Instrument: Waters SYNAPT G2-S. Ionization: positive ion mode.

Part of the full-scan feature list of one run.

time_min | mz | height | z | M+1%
12.83 | 514.293 | 1.7e2 | - | -
12.83 | 279.093 | 2.7e2 | - | -
12.84 | 171.113 | 2.0e2 | - | -
12.84 | 171.149 | 2.8e2 | - | -
12.84 | 325.211 | 1.6e2 | - | -
12.85 | 331.212 | 2.6e2 | - | -
12.86 | 446.270 | 2.8e2 | - | -
12.88 | 447.269 | 1.4e2 | - | -
12.88 | 192.159 | 1.3e2 | - | -
12.88 | 361.179 | 2.0e2 | - | -
12.88 | 171.114 | 2.0e2 | - | -
12.89 | 240.230 | 1.9e2 | - | -
12.90 | 155.974 | 2.3e2 | - | -
12.90 | 125.107 | 1.8e2 | - | -
12.90 | 194.116 | 1.4e2 | - | -
12.90 | 199.179 | 1.3e2 | - | -
12.91 | 159.970 | 1.6e2 | - | -
12.91 | 388.177 | 1.9e2 | - | -
12.91 | 150.112 | 1.7e2 | - | -
12.91 | 503.282 | 1.5e2 | - | -
12.92 | 492.282 | 1.9e2 | - | -
12.92 | 291.139 | 2.8e2 | - | -
12.92 | 98.962 | 1.4e2 | - | -
12.92 | 331.209 | 1.6e2 | - | -
12.92 | 477.258 | 1.3e2 | - | -
12.93 | 291.135 | 2.9e2 | - | -
12.93 | 448.253 | 1.9e2 | - | -
12.93 | 279.093 | 2.5e2 | - | -
12.94 | 59.061 | 1.5e2 | - | -
12.95 | 155.974 | 2.8e2 | - | -
12.95 | 199.180 | 1.9e2 | - | -
12.95 | 331.217 | 1.9e2 | - | -
12.95 | 421.236 | 1.5e2 | - | -
12.98 | 446.264 | 2.9e2 | - | -
12.98 | 194.116 | 2.1e2 | - | -
12.98 | 125.107 | 1.5e2 | - | -
12.99 | 489.263 | 1.4e2 | - | -
12.99 | 230.250 | 1.5e2 | - | -
12.99 | 150.113 | 2.2e2 | - | -
13.00 | 139.123 | 2.6e2 | - | -
13.00 | 229.049 | 1.3e2 | - | -
13.00 | 331.213 | 2.4e2 | - | -
13.00 | 240.231 | 1.9e2 | - | -
13.01 | 159.970 | 1.9e2 | - | -
13.02 | 133.976 | 1.4e2 | - | -
13.02 | 421.237 | 1.3e2 | - | -
13.03 | 325.212 | 1.5e2 | - | -
13.04 | 199.180 | 1.3e2 | - | -
13.04 | 331.717 | 2.4e2 | - | -
13.04 | 291.140 | 2.8e2 | - | -
13.05 | 157.975 | 2.7e2 | - | -
13.05 | 229.049 | 1.3e2 | - | -
13.05 | 343.295 | 1.4e2 | - | -
13.06 | 158.012 | 2.8e2 | - | -
13.06 | 331.212 | 1.3e2 | - | -
13.06 | 447.266 | 1.8e2 | - | -
13.06 | 59.060 | 1.6e2 | - | -
13.06 | 514.290 | 1.4e2 | - | -
13.07 | 194.116 | 1.6e2 | - | -
13.08 | 301.284 | 2.1e2 | - | -
13.08 | 157.974 | 1.6e2 | - | -
13.08 | 448.254 | 2.5e2 | - | -
13.09 | 492.279 | 2.2e2 | - | -
13.09 | 274.176 | 1.3e2 | - | -
13.09 | 447.272 | 1.4e2 | - | -
13.09 | 124.025 | 1.3e2 | - | -
13.10 | 256.964 | 2.6e2 | - | -
13.10 | 274.181 | 1.8e2 | - | -
13.10 | 230.248 | 1.7e2 | - | -
13.11 | 331.212 | 2.7e2 | - | -
13.11 | 171.111 | 1.5e2 | - | -
13.11 | 477.261 | 1.7e2 | - | -
13.12 | 446.264 | 2.6e2 | - | -
13.12 | 157.974 | 2.2e2 | - | -
13.13 | 125.107 | 1.4e2 | - | -
13.13 | 308.709 | 2.5e2 | - | -
13.14 | 279.093 | 2.8e2 | - | -
13.14 | 291.140 | 2.2e2 | - | -
13.14 | 187.126 | 1.3e2 | - | -
13.14 | 155.975 | 2.7e2 | - | -
13.16 | 325.211 | 1.4e2 | - | -
13.16 | 171.112 | 2.3e2 | - | -
13.16 | 229.050 | 2.1e2 | - | -
13.20 | 149.023 | 1.8e2 | - | -
13.20 | 331.214 | 1.5e2 | - | -
13.21 | 139.123 | 2.7e2 | - | -
13.21 | 514.295 | 1.7e2 | - | -
13.21 | 492.286 | 1.6e2 | - | -
13.22 | 124.024 | 1.8e2 | - | -
13.22 | 125.108 | 1.4e2 | - | -
13.23 | 240.231 | 2.3e2 | - | -
13.23 | 513.310 | 1.9e2 | - | -
13.23 | 205.161 | 1.6e2 | - | -
13.24 | 279.093 | 2.3e2 | - | -
13.24 | 150.113 | 1.9e2 | - | -
13.24 | 463.246 | 1.8e2 | - | -
13.25 | 98.962 | 1.9e2 | - | -
13.25 | 256.966 | 1.6e2 | - | -
13.25 | 171.113 | 1.5e2 | - | -
13.26 | 331.213 | 1.9e2 | - | -
